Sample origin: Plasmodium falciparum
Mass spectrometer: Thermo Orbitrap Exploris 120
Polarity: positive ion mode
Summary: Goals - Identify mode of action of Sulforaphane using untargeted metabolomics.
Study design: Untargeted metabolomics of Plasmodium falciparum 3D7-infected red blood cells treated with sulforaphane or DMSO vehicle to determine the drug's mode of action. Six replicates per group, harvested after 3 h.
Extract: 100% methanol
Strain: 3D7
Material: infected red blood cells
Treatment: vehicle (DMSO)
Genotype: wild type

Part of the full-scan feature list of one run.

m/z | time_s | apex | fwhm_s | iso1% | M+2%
839.563 | 345 | 5.0e5 | 36 | - | -
761.552 | 345 | 3.2e5 | 14 | - | -
784.513 | 345 | 2.9e5 | 24 | 49 | -
192.138 | 345 | 2.7e5 | 58 | - | -
340.260 | 346 | 1.1e6 | 23 | - | -
114.091 | 346 | 5.2e5 | 43 | - | -
414.260 | 346 | 3.9e5 | 29 | - | -
438.379 | 346 | 2.6e5 | 37 | - | -
403.271 | 346 | 2.6e5 | 17 | - | -
237.911 | 346 | 2.5e5 | 8 | - | -
257.150 | 346 | 6.5e5 | 44 | - | -
762.530 | 347 | 9.6e5 | 66 | - | -
235.913 | 347 | 6.9e5 | 32 | - | -
199.180 | 347 | 4.6e5 | 74 | - | -
498.341 | 348 | 2.4e5 | 59 | - | -
340.761 | 349 | 5.2e5 | 23 | - | -
278.211 | 349 | 2.4e5 | 23 | - | -
365.207 | 350 | 5.4e5 | 49 | - | -
313.176 | 353 | 4.5e5 | 22 | - | -
90.746 | 353 | 3.8e5 | 45 | - | -
815.564 | 353 | 3.5e5 | 45 | - | -
384.221 | 353 | 3.1e5 | 19 | - | -
768.590 | 353 | 2.3e5 | 11 | - | -
792.569 | 354 | 2.6e5 | 36 | - | -
401.248 | 355 | 3.1e5 | 56 | - | -
402.268 | 357 | 1.5e6 | 55 | - | -
80.037 | 357 | 4.6e5 | 56 | - | -
703.614 | 357 | 2.6e5 | 13 | - | -
612.182 | 358 | 6.4e5 | 71 | 51 | -
818.709 | 358 | 5.9e5 | 24 | - | -
90.745 | 358 | 4.6e5 | 6 | - | -
706.594 | 359 | 7.4e5 | 38 | - | -
745.623 | 359 | 3.1e5 | 11 | - | -
90.186 | 359 | 3.0e5 | 122 | - | -
844.736 | 360 | 6.3e5 | 69 | - | -
758.626 | 360 | 3.7e5 | 26 | - | -
717.591 | 361 | 1.2e6 | 26 | - | -
827.699 | 361 | 1.1e6 | 70 | - | -
813.631 | 361 | 4.7e5 | 12 | - | -
803.691 | 361 | 4.3e5 | 20 | - | -
344.228 | 361 | 4.2e5 | 12 | - | -
81.290 | 361 | 2.8e5 | 19 | - | -
786.654 | 362 | 1.8e6 | 163 | - | -
829.715 | 362 | 6.2e5 | 30 | - | -
87.519 | 362 | 4.5e5 | 32 | - | -
783.638 | 362 | 2.9e5 | 27 | - | -
789.675 | 363 | 1.2e6 | 33 | - | -
393.311 | 363 | 6.3e5 | 43 | - | -
829.680 | 363 | 2.8e5 | 16 | - | -
627.433 | 364 | 1.0e6 | 44 | - | -
171.149 | 364 | 6.8e5 | 85 | - | -
840.704 | 364 | 6.6e5 | 93 | - | -
809.654 | 364 | 4.4e5 | 16 | - | -
703.616 | 364 | 3.6e5 | 5 | - | -
229.191 | 364 | 3.1e5 | 13 | - | -
799.669 | 365 | 1.9e6 | 62 | 45 | -
536.166 | 365 | 1.2e6 | 77 | - | -
78.287 | 365 | 1.1e6 | 19 | - | -
831.696 | 365 | 4.5e5 | 16 | - | -
216.232 | 365 | 3.7e5 | 9 | - | -
661.528 | 365 | 3.5e5 | 12 | - | -
187.126 | 365 | 2.8e5 | 9 | - | -
182.009 | 365 | 2.6e5 | 4 | - | -
158.096 | 365 | 2.3e5 | 15 | - | -
78.176 | 366 | 2.5e6 | 22 | - | -
759.638 | 366 | 2.2e6 | 31 | - | -
729.591 | 366 | 1.7e6 | 26 | 49 | -
90.522 | 366 | 1.4e6 | 102 | - | -
215.175 | 366 | 1.1e6 | 25 | - | -
441.344 | 366 | 1.0e6 | 10 | - | -
90.634 | 366 | 9.8e5 | 38 | - | -
773.654 | 366 | 7.4e5 | 13 | - | -
757.622 | 366 | 7.3e5 | 36 | - | -
718.593 | 366 | 5.7e5 | 19 | - | -
828.704 | 366 | 5.7e5 | 46 | - | -
243.207 | 366 | 4.1e5 | 23 | - | -
165.113 | 366 | 3.7e5 | 6 | - | -
90.633 | 366 | 3.4e5 | 36 | - | -
801.685 | 367 | 2.5e6 | 36 | 39 | -
733.623 | 367 | 1.5e6 | 46 | - | -
239.149 | 367 | 1.2e6 | 16 | - | -
839.700 | 367 | 1.1e6 | 113 | - | -
207.124 | 367 | 9.7e5 | 43 | - | -
243.170 | 367 | 6.9e5 | 9 | - | -
862.624 | 367 | 5.3e5 | 7 | - | -
426.358 | 368 | 2.3e6 | 10 | 27 | -
195.123 | 368 | 1.6e6 | 10 | - | -
202.217 | 368 | 1.0e6 | 8 | - | -
230.248 | 368 | 9.9e5 | 9 | - | -
538.386 | 368 | 5.9e5 | 7 | - | -
300.290 | 368 | 5.2e5 | 13 | - | -
662.919 | 369 | 2.4e6 | 6 | - | -
729.792 | 369 | 2.1e6 | 5 | - | -
685.766 | 369 | 1.9e6 | 5 | - | -
435.332 | 369 | 1.7e6 | 5 | - | -
469.339 | 369 | 1.7e6 | 7 | - | -
680.431 | 369 | 1.3e6 | 5 | 90 | -
671.091 | 369 | 1.3e6 | 8 | - | -
494.360 | 369 | 1.3e6 | 6 | - | -
695.327 | 369 | 1.0e6 | 5 | - | -
780.364 | 369 | 8.9e5 | 6 | - | -
710.225 | 369 | 8.6e5 | 5 | 170 | -
658.416 | 369 | 8.2e5 | 7 | - | -
654.114 | 369 | 7.9e5 | 5 | - | -
739.464 | 369 | 5.3e5 | 6 | - | -
636.401 | 369 | 5.3e5 | 9 | - | -
466.330 | 370 | 2.4e6 | 5 | 42 | -
649.611 | 370 | 2.3e6 | 4 | - | -
645.409 | 370 | 2.1e6 | 9 | - | -
695.549 | 370 | 2.0e6 | 5 | - | -
671.825 | 370 | 1.9e6 | 7 | - | -
510.393 | 370 | 1.8e6 | 5 | - | -
658.516 | 370 | 1.8e6 | 5 | - | -
226.180 | 370 | 1.8e6 | 5 | - | -
491.299 | 370 | 1.7e6 | 5 | - | -
508.377 | 370 | 1.5e6 | 5 | - | -
654.014 | 370 | 1.5e6 | 8 | - | -
658.616 | 370 | 1.4e6 | 5 | - | -
228.173 | 370 | 1.4e6 | 5 | - | -
442.327 | 370 | 1.4e6 | 4 | - | -
452.314 | 370 | 1.4e6 | 4 | - | -
676.331 | 370 | 1.3e6 | 5 | - | -
666.311 | 370 | 1.1e6 | 5 | - | -
700.217 | 370 | 1.1e6 | 5 | - | -
667.522 | 370 | 1.1e6 | 6 | - | -
676.428 | 370 | 1.1e6 | 5 | - | -
113.337 | 370 | 9.7e5 | 5 | - | -
520.340 | 370 | 9.3e5 | 5 | - | -
658.717 | 370 | 8.7e5 | 7 | - | -
710.002 | 370 | 7.7e5 | 5 | - | -
661.195 | 370 | 7.0e5 | 6 | - | -
672.125 | 370 | 7.0e5 | 8 | - | -
719.573 | 370 | 6.6e5 | 6 | - | -
198.149 | 370 | 6.2e5 | 18 | - | -
645.608 | 370 | 5.9e5 | 8 | - | -
209.165 | 371 | 2.5e6 | 5 | - | -
130.086 | 371 | 2.3e6 | 4 | - | -
482.360 | 371 | 2.2e6 | 5 | 36 | -
227.677 | 371 | 2.1e6 | 6 | - | -
676.027 | 371 | 1.9e6 | 9 | - | -
77.394 | 371 | 1.7e6 | 5 | - | -
247.166 | 371 | 1.6e6 | 4 | - | -
343.296 | 371 | 1.4e6 | 5 | - | -
468.345 | 371 | 1.4e6 | 5 | - | -
720.009 | 371 | 1.3e6 | 5 | - | -
758.224 | 371 | 1.3e6 | 7 | - | -
244.191 | 371 | 1.2e6 | 5 | - | -
671.724 | 371 | 1.2e6 | 5 | - | -
239.139 | 371 | 1.1e6 | 34 | - | -
601.335 | 371 | 9.4e5 | 3 | - | -
203.086 | 371 | 9.3e5 | 11 | - | -
661.492 | 371 | 9.2e5 | 5 | - | -
412.305 | 371 | 8.4e5 | 4 | - | -
645.209 | 371 | 6.5e5 | 6 | - | -
807.756 | 371 | 5.3e5 | 5 | - | -
500.271 | 372 | 2.5e6 | 4 | - | -
825.569 | 372 | 2.1e6 | 3 | - | -
485.334 | 372 | 1.7e6 | 3 | - | -
680.012 | 372 | 1.5e6 | 4 | - | -
393.223 | 372 | 1.3e6 | 4 | - | -
632.400 | 372 | 1.2e6 | 5 | - | -
582.495 | 372 | 9.6e5 | 18 | - | -
695.506 | 372 | 8.6e5 | 7 | - | -
503.298 | 372 | 8.5e5 | 4 | - | -
453.388 | 372 | 8.0e5 | 5 | - | -
228.123 | 372 | 7.7e5 | 6 | - | -
648.410 | 372 | 7.2e5 | 5 | - | -
470.342 | 372 | 6.4e5 | 5 | - | -
229.155 | 373 | 2.3e6 | 11 | - | -
442.266 | 373 | 2.1e6 | 4 | - | -
97.040 | 373 | 2.1e6 | 4 | - | -
256.639 | 373 | 1.6e6 | 3 | - | -
302.305 | 373 | 1.5e6 | 7 | - | -
246.170 | 373 | 1.1e6 | 5 | - | -
459.271 | 373 | 1.0e6 | 3 | - | -
640.904 | 373 | 9.5e5 | 7 | - | -
566.428 | 373 | 9.3e5 | 6 | 59 | -
334.174 | 373 | 9.2e5 | 4 | - | -
299.081 | 373 | 8.9e5 | 4 | - | -
242.284 | 373 | 7.8e5 | 8 | - | -
356.327 | 373 | 6.3e5 | 25 | - | -
415.246 | 373 | 6.3e5 | 4 | - | -
419.214 | 373 | 5.2e5 | 4 | - | -
615.180 | 374 | 1.8e6 | 8 | 38 | -
147.076 | 374 | 1.1e6 | 7 | - | -
720.555 | 374 | 1.0e6 | 39 | - | -
163.042 | 374 | 6.0e5 | 5 | - | -
760.632 | 374 | 5.5e5 | 36 | - | -
90.634 | 374 | 5.2e5 | 5 | - | -
829.715 | 374 | 4.2e5 | 25 | - | -
126.066 | 374 | 4.0e5 | 5 | - | -
772.586 | 375 | 9.1e5 | 46 | - | -
744.589 | 375 | 8.8e5 | 35 | 50 | -
87.736 | 375 | 8.6e5 | 40 | - | -
786.654 | 375 | 7.9e5 | 28 | - | -
148.097 | 375 | 7.3e5 | 5 | - | -
776.607 | 375 | 7.2e5 | 33 | - | -
707.543 | 375 | 4.9e5 | 32 | - | -
803.636 | 375 | 3.3e5 | 26 | - | -
87.512 | 375 | 2.8e5 | 32 | - | -
791.626 | 376 | 9.6e5 | 45 | - | -
741.526 | 376 | 5.5e5 | 25 | - | -
764.607 | 376 | 5.4e5 | 18 | - | -
800.673 | 376 | 5.0e5 | 18 | - | -
760.643 | 376 | 5.0e5 | 20 | - | -
730.574 | 376 | 4.2e5 | 36 | - | -
640.589 | 377 | 3.4e5 | 8 | - | -
772.621 | 377 | 3.0e5 | 25 | - | -
828.703 | 377 | 2.8e5 | 12 | - | -
271.075 | 377 | 1.5e6 | 10 | - | -
843.732 | 377 | 6.4e5 | 20 | - | -
84.286 | 377 | 4.9e5 | 49 | - | -
612.557 | 377 | 4.6e5 | 72 | - | -
382.180 | 377 | 4.3e5 | 12 | - | -
729.590 | 377 | 4.0e5 | 21 | - | -
84.733 | 377 | 3.7e5 | 43 | - | -
690.507 | 377 | 3.6e5 | 34 | - | -
800.617 | 377 | 2.9e5 | 14 | - | -
87.625 | 378 | 1.9e6 | 26 | - | -
84.622 | 378 | 1.8e6 | 31 | - | -
756.554 | 378 | 1.3e6 | 60 | 54 | -
124.039 | 378 | 1.3e6 | 10 | - | -
748.586 | 378 | 1.1e6 | 44 | 61 | -
780.554 | 378 | 1.0e6 | 41 | - | -
811.604 | 378 | 9.5e5 | 41 | - | -
252.109 | 378 | 6.3e5 | 8 | - | -
802.632 | 378 | 6.1e5 | 28 | - | -
87.401 | 378 | 5.8e5 | 29 | - | -
81.619 | 378 | 5.6e5 | 45 | - | -
767.542 | 378 | 5.4e5 | 36 | - | -
90.634 | 378 | 5.1e5 | 13 | - | -
770.569 | 378 | 4.6e5 | 39 | - | -
818.709 | 378 | 4.5e5 | 17 | - | -
746.604 | 378 | 4.0e5 | 31 | 54 | -
660.557 | 378 | 3.9e5 | 23 | - | -
481.684 | 378 | 3.3e5 | 10 | - | -
795.573 | 378 | 3.2e5 | 23 | - | -
737.579 | 378 | 3.2e5 | 17 | - | -
757.622 | 378 | 2.7e5 | 17 | - | -
401.248 | 378 | 2.5e5 | 65 | - | -
259.202 | 379 | 8.6e5 | 32 | - | -
806.570 | 379 | 7.1e5 | 36 | 51 | -
256.300 | 379 | 4.6e5 | 26 | - | -
628.399 | 379 | 3.0e5 | 7 | - | -
162.149 | 380 | 2.0e6 | 17 | 12 | -
813.621 | 380 | 6.8e5 | 32 | 51 | -
816.650 | 380 | 5.1e5 | 27 | - | -
834.601 | 380 | 4.3e5 | 59 | - | -
114.091 | 380 | 4.1e5 | 46 | - | -
679.462 | 380 | 3.2e5 | 80 | - | -
836.544 | 380 | 3.1e5 | 19 | - | -
704.524 | 380 | 3.0e5 | 20 | - | -
717.526 | 381 | 6.0e5 | 46 | - | -
794.569 | 381 | 5.0e5 | 36 | - | -
882.607 | 381 | 3.5e5 | 40 | - | -
279.093 | 381 | 2.7e5 | 46 | - | -
476.330 | 381 | 2.4e5 | 64 | - | -
72.081 | 382 | 1.2e6 | 110 | - | -
862.481 | 382 | 4.4e5 | 7 | - | -
227.182 | 382 | 3.8e5 | 9 | - | -
279.134 | 382 | 3.6e5 | 15 | - | -
706.595 | 382 | 2.3e5 | 18 | - | -
189.123 | 383 | 1.8e6 | 32 | 10 | -
789.675 | 383 | 7.0e5 | 36 | - | -
257.150 | 383 | 4.7e5 | 56 | - | -
228.196 | 383 | 2.5e5 | 8 | - | -
452.322 | 384 | 5.5e5 | 126 | - | -
497.337 | 384 | 4.3e5 | 48 | - | -
781.557 | 384 | 4.2e5 | 51 | - | -
471.292 | 384 | 3.3e5 | 10 | - | -
152.071 | 385 | 1.5e6 | 10 | - | -
731.579 | 385 | 2.3e5 | 12 | - | -
117.139 | 386 | 1.2e6 | 72 | - | -
662.919 | 387 | 2.9e5 | 7 | - | -
212.101 | 387 | 2.4e5 | 13 | - | -
168.065 | 387 | 8.0e5 | 12 | - | -
283.140 | 387 | 3.8e5 | 16 | - | -
498.341 | 387 | 3.0e5 | 11 | - | -
880.591 | 387 | 2.7e5 | 49 | - | -
383.296 | 387 | 2.4e5 | 7 | - | -
809.589 | 388 | 1.2e6 | 49 | - | -
340.246 | 388 | 5.5e5 | 19 | - | -
862.335 | 388 | 4.0e5 | 8 | - | -
472.357 | 388 | 3.3e5 | 46 | - | -
212.088 | 388 | 3.2e5 | 11 | - | -
680.477 | 388 | 3.0e5 | 65 | - | -
761.544 | 388 | 2.9e5 | 15 | - | -
453.376 | 388 | 2.9e5 | 6 | - | -
638.573 | 389 | 8.0e5 | 71 | - | -
400.198 | 389 | 3.5e5 | 16 | - | -
74.060 | 389 | 3.3e5 | 55 | - | -
311.143 | 389 | 2.6e5 | 19 | - | -
771.574 | 389 | 2.5e5 | 35 | - | -
389.812 | 389 | 2.4e5 | 23 | - | -
700.862 | 390 | 2.9e5 | 18 | 78 | -
796.585 | 390 | 2.7e5 | 46 | - | -
193.134 | 390 | 2.3e5 | 25 | - | -
531.256 | 391 | 1.8e6 | 15 | 27 | -
383.218 | 391 | 7.5e5 | 49 | - | -
484.746 | 391 | 6.7e5 | 16 | 55 | -
679.550 | 391 | 5.9e5 | 14 | - | -
340.272 | 391 | 4.8e5 | 6 | - | -
227.183 | 391 | 4.3e5 | 67 | - | -
393.311 | 391 | 3.7e5 | 48 | - | -
229.182 | 391 | 3.3e5 | 12 | - | -
212.102 | 391 | 3.3e5 | 12 | - | -
454.368 | 391 | 2.4e5 | 15 | - | -
760.527 | 391 | 2.4e5 | 16 | - | -
356.255 | 391 | 2.4e5 | 7 | - | -
310.140 | 392 | 1.7e6 | 17 | - | -
836.616 | 392 | 6.7e5 | 51 | - | -
773.590 | 392 | 5.2e5 | 36 | - | -
837.548 | 392 | 2.3e5 | 17 | - | -
194.067 | 394 | 4.0e5 | 11 | - | -
232.154 | 395 | 1.2e6 | 13 | - | -
235.913 | 395 | 3.7e5 | 38 | - | -
321.192 | 395 | 3.4e5 | 18 | - | -
634.541 | 395 | 3.1e5 | 23 | - | -
433.248 | 396 | 6.3e5 | 16 | - | -
430.222 | 396 | 2.3e5 | 34 | - | -
243.170 | 397 | 3.2e5 | 69 | - | -
184.144 | 397 | 2.8e5 | 82 | - | -
220.137 | 397 | 2.5e5 | 33 | - | -
763.373 | 397 | 2.5e5 | 16 | - | -
699.257 | 397 | 2.3e5 | 16 | - | -
840.574 | 397 | 2.7e5 | 28 | - | -
263.139 | 398 | 7.8e5 | 17 | - | -
636.556 | 398 | 4.6e5 | 36 | - | -
145.097 | 398 | 4.5e5 | 110 | - | -
365.207 | 398 | 4.3e5 | 58 | - | -
340.249 | 398 | 4.0e5 | 14 | - | -
233.915 | 398 | 3.4e5 | 18 | - | -
146.980 | 399 | 9.1e5 | 91 | - | -
340.273 | 399 | 4.2e5 | 20 | - | -
248.141 | 399 | 4.1e5 | 15 | - | -
227.168 | 399 | 3.2e5 | 20 | - | -
213.094 | 399 | 3.1e5 | 16 | - | -
229.182 | 400 | 3.5e5 | 28 | - | -
259.165 | 400 | 3.3e5 | 49 | - | -
684.933 | 402 | 2.4e5 | 8 | - | -
763.599 | 403 | 1.3e6 | 40 | - | -
87.625 | 403 | 1.3e6 | 12 | - | -
471.354 | 403 | 1.2e6 | 55 | - | -
247.137 | 403 | 3.4e5 | 8 | - | -
90.634 | 403 | 3.2e5 | 35 | - | -
219.134 | 404 | 2.0e6 | 38 | - | -
166.089 | 404 | 7.5e5 | 35 | - | -
132.102 | 404 | 5.9e5 | 46 | - | -
971.673 | 404 | 5.0e5 | 68 | - | -
258.279 | 404 | 4.7e5 | 37 | - | -
272.233 | 404 | 4.2e5 | 108 | - | -
369.352 | 404 | 4.0e5 | 54 | - | -
144.982 | 405 | 2.2e6 | 95 | - | -
400.244 | 405 | 8.0e5 | 80 | - | -
260.161 | 405 | 2.4e5 | 28 | - | -
613.560 | 405 | 2.4e5 | 5 | - | -
614.286 | 406 | 2.7e5 | 15 | - | -
753.562 | 406 | 2.4e5 | 39 | - | -
471.292 | 408 | 3.1e5 | 18 | - | -
389.812 | 408 | 3.1e5 | 53 | - | -
232.118 | 408 | 2.7e5 | 19 | - | -
212.090 | 408 | 2.6e5 | 16 | - | -
305.125 | 408 | 2.6e5 | 15 | - | -
340.273 | 408 | 5.0e5 | 17 | 34 | -
835.604 | 409 | 2.4e5 | 34 | - | -
628.308 | 410 | 5.0e5 | 5 | - | -
839.564 | 410 | 3.4e5 | 64 | - | -
526.874 | 410 | 2.6e5 | 36 | - | -
220.118 | 411 | 8.3e5 | 15 | - | -
100.112 | 411 | 5.8e5 | 174 | - | -
426.235 | 411 | 2.4e5 | 17 | - | -
262.119 | 413 | 3.5e5 | 15 | - | -
310.176 | 413 | 2.9e5 | 16 | - | -
300.780 | 413 | 2.7e5 | 35 | - | -
679.561 | 413 | 2.7e5 | 18 | - | -
387.188 | 414 | 9.2e5 | 16 | - | -
760.221 | 414 | 2.6e5 | 78 | - | -
193.134 | 414 | 2.3e5 | 38 | - | -
268.104 | 415 | 1.4e6 | 12 | - | -
87.625 | 415 | 1.1e6 | 34 | - | -
247.111 | 415 | 7.6e5 | 21 | - | -
679.481 | 415 | 4.3e5 | 47 | - | -
276.196 | 416 | 1.2e6 | 103 | - | -
213.095 | 416 | 3.3e5 | 12 | - | -
302.676 | 416 | 3.0e5 | 24 | - | -
227.169 | 416 | 2.7e5 | 9 | - | -
637.559 | 416 | 2.5e5 | 41 | - | -
239.114 | 417 | 3.7e5 | 17 | - | -
89.071 | 418 | 6.3e5 | 67 | - | -
134.027 | 418 | 4.1e5 | 13 | - | -
245.095 | 418 | 4.0e5 | 14 | - | -
183.160 | 418 | 2.7e5 | 55 | - | -
524.283 | 419 | 1.3e6 | 15 | 28 | -
251.070 | 419 | 1.1e6 | 17 | - | -
613.560 | 419 | 2.5e5 | 37 | - | -
210.197 | 419 | 2.5e5 | 30 | - | -
470.240 | 419 | 2.4e5 | 12 | - | -
88.076 | 420 | 9.6e5 | 91 | - | -
340.246 | 420 | 5.3e5 | 27 | 46 | -
212.088 | 420 | 4.4e5 | 27 | - | -
